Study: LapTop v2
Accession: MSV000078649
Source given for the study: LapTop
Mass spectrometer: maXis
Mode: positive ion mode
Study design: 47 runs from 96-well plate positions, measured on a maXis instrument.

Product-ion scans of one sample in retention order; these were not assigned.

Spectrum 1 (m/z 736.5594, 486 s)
'70.041': 35 | '107.053': 28 | '113.020': 31 | '135.011': 28 | '185.046': 31 | '193.109': 31 | '226.950': 58 | '233.074': 44 | '250.176': 35 | '267.121': 28 | '271.920': 31 | '296.157': 30 | '297.170': 30 | '305.791': 28 | '351.222': 32 | '381.249': 31 | '401.216': 29 | '416.812': 28 | '559.446': 31 | '582.654': 29 | '601.440': 29 | '653.486': 31 | '663.453': 52 | '704.497': 32 | '723.926': 28 | '733.530': 71 | '734.495': 43 | '734.530': 100

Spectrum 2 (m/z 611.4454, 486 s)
'144.936': 22 | '167.101': 20 | '173.136': 25 | '175.133': 19 | '199.057': 20 | '201.094': 23 | '215.126': 20 | '302.130': 20 | '309.146': 19 | '313.123': 24 | '336.115': 19 | '341.984': 34 | '342.186': 20 | '361.259': 24 | '411.352': 36 | '415.263': 19 | '435.394': 25 | '526.335': 20 | '556.833': 23 | '589.549': 19 | '608.456': 44 | '608.754': 100 | '608.887': 23 | '609.083': 89 | '609.346': 27 | '609.441': 83 | '609.532': 20 | '609.914': 38

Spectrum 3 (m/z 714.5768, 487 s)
'107.088': 10 | '203.061': 11 | '211.091': 17 | '226.949': 14 | '250.249': 19 | '262.253': 100 | '263.252': 17 | '272.258': 12 | '275.130': 14 | '280.269': 16 | '290.153': 11 | '291.197': 12 | '297.283': 10 | '361.195': 16 | '391.226': 10 | '401.228': 22 | '402.804': 10 | '417.249': 13 | '443.310': 14 | '445.295': 13 | '461.289': 13 | '516.482': 12 | '623.468': 24 | '645.464': 12 | '659.442': 10 | '711.461': 18 | '711.506': 16 | '712.470': 15

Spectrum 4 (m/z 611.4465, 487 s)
'208.105': 25 | '339.265': 31 | '497.349': 26 | '608.457': 63 | '608.748': 100 | '608.958': 28 | '609.090': 85 | '609.427': 97 | '609.747': 64

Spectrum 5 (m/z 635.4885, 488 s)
'90.976': 11 | '95.087': 9 | '126.063': 10 | '161.129': 9 | '195.104': 9 | '196.097': 9 | '202.172': 9 | '211.093': 83 | '223.097': 20 | '226.955': 12 | '228.196': 9 | '327.231': 9 | '331.152': 10 | '347.274': 9 | '349.165': 15 | '351.236': 9 | '359.215': 9 | '376.234': 9 | '377.234': 26 | '391.312': 14 | '407.254': 9 | '452.180': 9 | '491.342': 14 | '609.079': 9 | '617.461': 16 | '632.417': 12 | '632.454': 22 | '633.432': 100

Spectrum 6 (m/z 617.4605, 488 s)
'121.061': 29 | '125.056': 18 | '191.018': 20 | '203.061': 18 | '211.107': 21 | '247.100': 19 | '291.192': 30 | '295.151': 19 | '317.165': 24 | '333.166': 92 | '335.192': 30 | '347.230': 19 | '359.185': 20 | '360.188': 19 | '361.201': 92 | '362.190': 27 | '363.217': 24 | '389.246': 18 | '507.308': 18 | '514.274': 18 | '545.407': 19 | '613.425': 34 | '613.483': 22 | '613.939': 22 | '614.450': 41 | '615.426': 100 | '615.468': 99 | '615.910': 19

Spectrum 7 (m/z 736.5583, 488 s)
'178.133': 28 | '198.945': 31 | '264.097': 34 | '287.079': 29 | '318.200': 31 | '349.283': 31 | '370.382': 28 | '378.249': 30 | '382.360': 29 | '406.356': 29 | '425.353': 37 | '443.301': 30 | '449.228': 31 | '482.318': 42 | '483.287': 30 | '484.289': 35 | '485.244': 46 | '519.410': 35 | '524.357': 38 | '553.363': 28 | '635.477': 29 | '663.452': 31 | '701.465': 37 | '732.506': 54 | '733.494': 81 | '733.542': 85 | '734.513': 100 | '734.791': 34

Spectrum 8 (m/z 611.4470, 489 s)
'608.746': 98 | '609.083': 100 | '609.428': 71 | '609.755': 30

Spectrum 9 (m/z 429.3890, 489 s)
'91.056': 26 | '95.085': 29 | '107.088': 43 | '109.101': 28 | '117.069': 35 | '119.089': 27 | '123.116': 23 | '131.084': 31 | '133.102': 41 | '145.102': 51 | '147.116': 24 | '157.100': 57 | '159.117': 22 | '161.095': 43 | '169.106': 23 | '171.116': 45 | '173.132': 43 | '175.112': 40 | '189.133': 22 | '191.147': 23 | '201.123': 25 | '215.145': 22 | '257.186': 23 | '331.349': 25 | '393.350': 32 | '411.360': 100 | '412.366': 34 | '426.357': 31

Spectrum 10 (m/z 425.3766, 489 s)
'51.906': 58 | '121.102': 52 | '122.065': 84 | '123.087': 69 | '123.119': 51 | '131.089': 48 | '133.103': 87 | '143.084': 100 | '145.109': 57 | '156.093': 57 | '159.118': 71 | '160.092': 64 | '162.146': 48 | '163.115': 47 | '165.122': 45 | '168.087': 48 | '173.132': 62 | '181.113': 62 | '183.117': 48 | '185.125': 49 | '203.142': 48 | '209.133': 54 | '252.194': 47 | '253.164': 54 | '291.157': 63 | '359.151': 50 | '369.319': 46 | '411.369': 48

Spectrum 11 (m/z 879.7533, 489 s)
'158.965': 4 | '177.017': 4 | '207.114': 5 | '226.952': 3 | '235.099': 3 | '245.147': 3 | '390.216': 4 | '393.089': 3 | '401.950': 6 | '420.217': 3 | '441.306': 5 | '451.355': 100 | '451.418': 5 | '452.360': 38 | '453.369': 12 | '460.318': 3 | '469.364': 15 | '470.368': 7 | '480.389': 3 | '511.392': 4 | '524.854': 3 | '706.853': 4 | '733.487': 4 | '807.470': 3 | '808.591': 4 | '875.618': 5 | '876.604': 11 | '877.609': 17

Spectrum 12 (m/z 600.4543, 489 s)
'115.113': 46 | '173.155': 87 | '174.156': 32 | '185.136': 65 | '231.195': 33 | '243.172': 49 | '315.154': 33 | '317.175': 53 | '319.186': 37 | '333.166': 37 | '334.153': 29 | '343.216': 41 | '345.205': 100 | '369.266': 33 | '370.255': 37 | '371.236': 91 | '427.304': 45 | '429.285': 46 | '529.429': 28 | '543.381': 31 | '562.423': 43 | '596.496': 31 | '597.439': 68 | '598.272': 35 | '598.405': 39 | '598.442': 75 | '598.489': 29 | '600.456': 37

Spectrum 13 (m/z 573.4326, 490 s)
'109.102': 2 | '161.099': 3 | '175.945': 2 | '238.834': 2 | '273.168': 2 | '315.157': 7 | '316.156': 4 | '317.172': 100 | '318.175': 19 | '319.172': 3 | '347.282': 2 | '571.404': 5 | '571.452': 7

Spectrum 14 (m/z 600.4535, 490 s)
'173.153': 82 | '174.151': 32 | '240.947': 23 | '272.197': 36 | '301.229': 23 | '317.171': 91 | '343.186': 38 | '343.218': 23 | '345.203': 100 | '346.212': 31 | '365.144': 27 | '371.243': 23 | '372.245': 39 | '387.254': 25 | '429.282': 31 | '477.404': 22 | '486.359': 25 | '487.316': 29 | '487.347': 41 | '488.312': 23 | '506.333': 22 | '543.389': 25 | '544.395': 26 | '597.365': 25 | '597.425': 57 | '598.456': 30 | '600.446': 36 | '600.459': 46

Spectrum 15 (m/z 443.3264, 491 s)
'71.033': 28 | '107.096': 31 | '109.102': 36 | '135.074': 26 | '155.904': 20 | '159.111': 27 | '159.132': 34 | '189.014': 20 | '189.126': 21 | '191.032': 22 | '192.031': 20 | '195.146': 20 | '207.128': 23 | '257.170': 38 | '260.086': 20 | '305.246': 30 | '315.161': 20 | '315.256': 22 | '316.164': 20 | '316.270': 24 | '333.176': 29 | '362.256': 27 | '377.994': 24 | '385.345': 34 | '413.292': 20 | '416.443': 20 | '441.289': 100 | '441.353': 31

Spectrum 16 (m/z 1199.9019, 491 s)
'158.967': 69 | '201.161': 64 | '226.949': 100 | '239.083': 61 | '264.997': 60 | '289.094': 55 | '347.175': 57 | '354.086': 65 | '361.303': 61 | '391.915': 60 | '402.249': 60 | '444.313': 91 | '469.337': 70 | '488.897': 60 | '507.344': 56 | '552.330': 61 | '559.442': 55 | '591.429': 57 | '592.474': 57 | '597.246': 56 | '615.413': 61 | '645.446': 74 | '686.457': 58 | '783.561': 56 | '1078.732': 57 | '1107.371': 56 | '1154.732': 57 | '1194.183': 58

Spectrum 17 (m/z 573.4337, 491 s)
'236.767': 2 | '261.151': 2 | '315.158': 2 | '317.173': 100 | '318.176': 20 | '319.179': 8 | '511.379': 3 | '571.389': 3 | '571.437': 5

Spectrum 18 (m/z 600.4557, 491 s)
'115.111': 28 | '173.154': 93 | '185.135': 39 | '214.154': 25 | '226.951': 21 | '231.194': 46 | '272.199': 26 | '289.229': 20 | '305.211': 17 | '317.171': 58 | '318.174': 26 | '319.217': 20 | '333.169': 24 | '345.202': 100 | '347.278': 21 | '365.134': 20 | '369.259': 29 | '387.265': 19 | '427.306': 25 | '428.306': 17 | '429.284': 20 | '447.297': 24 | '487.328': 17 | '535.393': 17 | '561.403': 17 | '597.444': 40 | '598.413': 20 | '598.457': 22

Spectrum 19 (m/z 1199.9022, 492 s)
'129.989': 56 | '215.099': 62 | '315.090': 57 | '317.162': 65 | '363.260': 55 | '375.181': 68 | '432.317': 55 | '450.106': 55 | '469.315': 55 | '470.335': 100 | '474.930': 57 | '498.907': 55 | '498.945': 63 | '536.485': 55 | '603.410': 88 | '608.280': 68 | '618.361': 60 | '644.418': 72 | '679.462': 55 | '685.415': 56 | '777.411': 59 | '793.870': 67 | '797.224': 59 | '1045.705': 63 | '1172.505': 55 | '1181.832': 71 | '1183.138': 59 | '1197.844': 90

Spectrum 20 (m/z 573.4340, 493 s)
'109.068': 2 | '121.105': 2 | '143.853': 2 | '147.043': 2 | '165.127': 2 | '235.094': 3 | '237.064': 2 | '237.851': 3 | '248.804': 2 | '291.152': 3 | '291.194': 3 | '299.199': 2 | '315.161': 5 | '316.185': 2 | '317.172': 100 | '318.176': 18 | '319.179': 7 | '330.260': 3 | '331.229': 2 | '476.869': 2 | '505.375': 4 | '515.359': 2 | '544.388': 3 | '544.863': 2 | '545.374': 2 | '569.415': 3 | '570.436': 4 | '571.451': 8

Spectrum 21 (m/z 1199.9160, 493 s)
'98.067': 66 | '129.987': 69 | '146.022': 63 | '226.947': 67 | '265.963': 66 | '275.077': 74 | '353.068': 69 | '362.920': 60 | '441.294': 59 | '500.385': 67 | '536.314': 74 | '564.340': 66 | '579.278': 76 | '593.156': 59 | '611.251': 74 | '619.410': 70 | '620.335': 59 | '639.411': 70 | '693.393': 63 | '735.492': 69 | '832.410': 69 | '927.655': 60 | '972.687': 67 | '991.777': 64 | '1039.046': 69 | '1043.660': 66 | '1196.320': 64 | '1197.801': 100

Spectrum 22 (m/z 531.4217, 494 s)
'97.888': 9 | '108.078': 7 | '130.923': 7 | '163.069': 7 | '191.062': 8 | '204.901': 7 | '205.773': 7 | '212.169': 8 | '226.947': 12 | '235.126': 9 | '237.103': 6 | '250.916': 6 | '260.953': 8 | '261.145': 21 | '262.151': 8 | '264.990': 10 | '266.108': 6 | '275.161': 100 | '276.164': 27 | '291.208': 9 | '293.176': 6 | '300.701': 7 | '301.208': 6 | '384.213': 7 | '427.324': 8 | '473.358': 8 | '528.435': 7 | '529.397': 15

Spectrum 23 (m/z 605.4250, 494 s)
'125.913': 22 | '151.146': 24 | '179.073': 20 | '189.056': 37 | '200.950': 19 | '207.061': 30 | '225.076': 40 | '239.067': 19 | '243.090': 20 | '265.959': 25 | '282.893': 20 | '296.152': 21 | '297.128': 20 | '310.307': 21 | '321.163': 21 | '331.207': 21 | '338.207': 24 | '347.174': 19 | '347.219': 27 | '357.141': 20 | '373.276': 21 | '376.264': 19 | '459.282': 25 | '490.314': 29 | '545.377': 48 | '547.379': 25 | '602.443': 54 | '603.421': 100

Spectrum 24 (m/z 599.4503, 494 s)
'90.978': 7 | '124.117': 7 | '143.939': 9 | '197.076': 6 | '215.172': 7 | '221.072': 7 | '283.000': 7 | '299.161': 7 | '315.153': 9 | '317.171': 100 | '318.177': 37 | '319.184': 7 | '331.164': 7 | '341.171': 13 | '374.957': 7 | '385.260': 7 | '445.280': 9 | '530.385': 7 | '554.378': 8 | '561.389': 8 | '573.394': 14 | '574.885': 7 | '596.398': 33 | '596.907': 18 | '597.422': 20 | '597.472': 13 | '597.908': 12 | '599.446': 16

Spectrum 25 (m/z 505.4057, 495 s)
'111.044': 39 | '159.837': 26 | '164.050': 28 | '184.892': 29 | '191.106': 29 | '197.970': 25 | '199.018': 33 | '199.998': 31 | '223.135': 31 | '233.115': 26 | '235.127': 60 | '249.151': 100 | '265.145': 29 | '270.254': 38 | '335.186': 31 | '349.256': 41 | '351.228': 36 | '362.210': 33 | '403.862': 39 | '415.234': 33 | '435.353': 60 | '440.684': 26 | '441.294': 44 | '455.250': 36 | '460.280': 26 | '485.410': 27 | '486.387': 30 | '503.378': 73

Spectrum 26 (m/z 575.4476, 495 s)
'317.173': 100 | '318.175': 23 | '319.183': 4 | '573.412': 31

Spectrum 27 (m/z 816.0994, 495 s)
'124.048': 3 | '226.948': 3 | '265.158': 3 | '277.103': 3 | '286.187': 3 | '293.176': 3 | '317.169': 4 | '362.919': 5 | '365.141': 3 | '389.187': 4 | '389.242': 3 | '492.370': 3 | '545.383': 3 | '555.873': 3 | '573.408': 4 | '574.415': 8 | '597.022': 3 | '679.440': 7 | '735.000': 3 | '746.486': 4 | '812.104': 3 | '812.515': 3 | '813.020': 3 | '813.579': 13 | '813.913': 3 | '813.997': 3 | '814.242': 3 | '814.569': 100

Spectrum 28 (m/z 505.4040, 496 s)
'107.069': 72 | '111.084': 76 | '132.990': 59 | '149.093': 71 | '150.007': 62 | '168.068': 53 | '184.886': 65 | '219.997': 51 | '221.117': 68 | '231.094': 57 | '233.097': 65 | '235.123': 100 | '242.124': 72 | '259.115': 57 | '261.106': 74 | '263.161': 57 | '298.319': 59 | '299.281': 62 | '315.146': 74 | '327.288': 51 | '335.226': 59 | '349.208': 63 | '393.227': 53 | '439.353': 51 | '472.346': 62 | '503.296': 63 | '503.364': 90 | '503.402': 96

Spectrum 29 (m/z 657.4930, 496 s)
'136.116': 19 | '139.113': 19 | '183.101': 24 | '205.049': 21 | '211.096': 27 | '213.051': 19 | '232.148': 19 | '287.861': 19 | '317.166': 19 | '317.208': 19 | '347.248': 22 | '399.207': 19 | '400.213': 30 | '401.230': 100 | '402.232': 27 | '403.246': 22 | '404.244': 20 | '405.228': 27 | '412.354': 21 | '486.418': 22 | '591.420': 22 | '593.349': 20 | '603.448': 21 | '610.267': 20 | '612.431': 20 | '634.411': 20 | '654.431': 19 | '655.470': 40

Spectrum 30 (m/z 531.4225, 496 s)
'64.010': 11 | '95.083': 10 | '101.057': 11 | '105.069': 10 | '107.088': 13 | '109.099': 13 | '123.078': 10 | '133.103': 20 | '143.082': 11 | '154.065': 10 | '159.118': 11 | '164.112': 10 | '180.885': 10 | '201.167': 19 | '213.164': 19 | '217.160': 13 | '223.123': 10 | '249.163': 13 | '253.949': 14 | '261.144': 11 | '275.160': 100 | '276.165': 14 | '308.999': 12 | '367.337': 17 | '368.343': 11 | '386.377': 10 | '453.246': 10 | '528.435': 16
